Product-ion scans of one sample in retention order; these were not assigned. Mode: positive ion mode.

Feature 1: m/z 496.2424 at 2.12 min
244.1135 [1000]
209.1237 [377]
237.1203 [273]
314.1218 [246]
494.2182 [238]
296.1111 [237]
147.0528 [216]
245.1174 [213]
227.0874 [146]
164.0956 [139]

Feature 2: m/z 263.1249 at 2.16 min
120.0547 [1000]
116.0438 [263]
103.0260 [155]
72.0491 [87]
70.0333 [78]
121.0578 [76]
98.9588 [28]
166.0634 [22]
110.0424 [22]

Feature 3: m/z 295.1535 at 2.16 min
136.0515 [1000]
91.0256 [200]
119.0228 [152]
137.0533 [89]
129.0785 [52]
84.0495 [50]
86.0667 [48]
95.0593 [29]
70.0323 [24]
105.0195 [23]

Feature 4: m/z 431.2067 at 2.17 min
229.1379 [1000]
70.0336 [282]
129.0800 [200]
84.0137 [138]
86.0657 [121]
136.0520 [121]
157.0400 [121]
230.1386 [121]
226.1388 [112]
185.0743 [110]

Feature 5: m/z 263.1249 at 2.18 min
120.0547 [1000]
116.0438 [272]
103.0269 [145]
70.0329 [73]
72.0485 [68]
121.0570 [66]
86.0667 [34]
93.0423 [23]

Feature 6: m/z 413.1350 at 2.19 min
136.0376 [1000]
162.0193 [863]
281.0862 [352]
137.0409 [105]
201.1062 [63]
163.0209 [52]
282.0880 [47]
120.0410 [41]
84.0512 [37]
119.0107 [33]

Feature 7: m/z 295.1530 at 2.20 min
136.0507 [1000]
119.0229 [212]
91.0234 [193]
84.0502 [184]
163.0186 [158]
110.0438 [141]
116.0455 [131]
70.0336 [115]
86.0675 [95]
153.0450 [95]

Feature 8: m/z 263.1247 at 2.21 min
120.0549 [1000]
116.0446 [286]
103.0266 [120]
121.0585 [116]
70.0326 [48]
158.0361 [33]
130.0397 [30]
84.0505 [25]
153.0797 [21]
175.0631 [20]

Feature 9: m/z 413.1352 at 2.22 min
136.0376 [1000]
162.0189 [754]
281.0865 [342]
163.0224 [89]
137.0382 [75]
129.0786 [48]
201.1044 [47]
110.0442 [44]
70.0325 [41]
229.1039 [39]

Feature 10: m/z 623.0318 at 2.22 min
623.0324 [1000]
540.0043 [823]
477.9841 [295]
558.0145 [267]
455.9826 [158]
393.9632 [142]
475.9887 [134]
415.9654 [108]
331.9421 [84]
413.9679 [82]

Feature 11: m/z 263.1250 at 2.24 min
120.0549 [1000]
116.0442 [256]
103.0266 [123]
70.0337 [106]
121.0579 [45]
157.0529 [31]
130.0396 [30]
175.0679 [22]
93.0406 [21]
117.0468 [21]

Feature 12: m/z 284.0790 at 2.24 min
238.0706 [1000]
284.0788 [194]
239.0737 [113]
160.0180 [49]
210.0729 [37]

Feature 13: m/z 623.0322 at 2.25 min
623.0317 [1000]
540.0046 [835]
558.0135 [301]
477.9843 [292]
475.9890 [185]
455.9826 [163]
393.9629 [161]
413.9720 [130]
415.9644 [113]
541.0046 [110]

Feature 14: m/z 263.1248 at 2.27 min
120.0548 [1000]
116.0439 [294]
103.0265 [111]
70.0328 [85]
121.0576 [83]
93.0397 [21]

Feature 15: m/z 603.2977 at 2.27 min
187.0517 [1000]
229.1017 [854]
286.1271 [829]
415.1747 [497]
201.1042 [352]
159.0544 [327]
407.2216 [258]
183.0934 [181]
258.1308 [171]
241.1052 [156]

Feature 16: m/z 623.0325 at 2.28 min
623.0310 [1000]
540.0029 [880]
477.9848 [323]
558.0167 [268]
475.9903 [157]
455.9843 [132]
393.9620 [127]
413.9718 [98]
415.9659 [91]
541.0070 [81]

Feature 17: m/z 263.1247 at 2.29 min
120.0549 [1000]
116.0444 [242]
103.0267 [134]
70.0333 [82]
121.0584 [67]
93.0414 [25]

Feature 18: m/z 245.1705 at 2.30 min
130.0397 [1000]
86.0663 [296]
84.0147 [182]
197.0520 [139]
215.0636 [119]
170.0384 [95]
84.9985 [75]
115.0271 [63]
132.0771 [55]
120.0563 [43]

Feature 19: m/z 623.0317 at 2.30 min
623.0315 [1000]
540.0035 [833]
477.9847 [320]
558.0137 [253]
475.9895 [174]
393.9627 [167]
455.9821 [126]
413.9686 [97]
415.9667 [90]
541.0079 [69]

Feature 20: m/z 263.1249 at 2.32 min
120.0549 [1000]
116.0444 [259]
103.0264 [125]
121.0581 [82]
70.0330 [66]

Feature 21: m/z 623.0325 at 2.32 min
623.0320 [1000]
540.0029 [748]
477.9851 [317]
558.0165 [248]
393.9629 [227]
475.9900 [155]
455.9840 [131]
415.9664 [113]
541.0049 [109]
413.9704 [105]

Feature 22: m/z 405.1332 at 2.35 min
258.0725 [1000]
230.0764 [198]
259.0759 [157]
231.0802 [25]
129.0778 [25]
86.0657 [22]

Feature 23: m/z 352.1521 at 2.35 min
136.0376 [1000]
220.1017 [689]
178.0517 [194]
241.1381 [126]
120.0550 [109]
185.0674 [99]
110.0429 [99]
202.0894 [91]
137.0388 [89]
129.0757 [83]

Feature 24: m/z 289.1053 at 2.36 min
211.0688 [1000]
257.0770 [583]
183.0720 [273]
129.0782 [184]
212.0722 [145]
174.0337 [90]
258.0805 [89]
86.0664 [70]
184.0759 [49]
110.0450 [44]

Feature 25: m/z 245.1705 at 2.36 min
86.0665 [1000]
171.0344 [308]
199.0335 [138]
105.0407 [123]
103.0271 [109]
84.0502 [106]
69.0379 [98]
129.0772 [77]
130.0407 [70]
213.0837 [53]

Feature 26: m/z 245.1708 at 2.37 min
86.0667 [1000]
171.0342 [265]
84.0505 [184]
199.0330 [73]
69.0376 [57]
87.0696 [46]
105.0426 [46]
107.0230 [42]
130.0434 [41]
129.0788 [36]

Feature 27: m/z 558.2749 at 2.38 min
183.1284 [1000]
344.1723 [715]
211.1255 [439]
312.1450 [230]
247.1136 [200]
70.0334 [197]
345.1770 [190]
215.0865 [164]
213.0679 [154]
187.0868 [152]

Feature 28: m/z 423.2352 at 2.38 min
322.1832 [1000]
423.2349 [839]
286.1889 [615]
389.1628 [409]
341.1397 [401]
322.6850 [373]
264.1095 [310]
286.6907 [274]
177.1295 [165]
116.0444 [140]

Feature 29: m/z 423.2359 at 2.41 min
389.1628 [1000]
341.1393 [933]
264.1087 [644]
322.1852 [511]
423.2339 [404]
263.1243 [303]
286.1890 [278]
407.1740 [256]
322.6862 [254]
116.0444 [200]

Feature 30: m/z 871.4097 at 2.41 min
613.3183 [1000]
614.3230 [301]
871.4075 [257]
294.1692 [155]
365.2107 [155]
615.3278 [122]
623.2980 [105]
516.2667 [82]
266.1730 [69]
506.2603 [62]

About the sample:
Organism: Coprinopsis atramentaria
Acquired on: impact HD
Material: mushroom fruiting body tissue
Extract: methanol
Setting: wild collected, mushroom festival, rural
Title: Mount Pisgah Mushrooms 2019 Samples
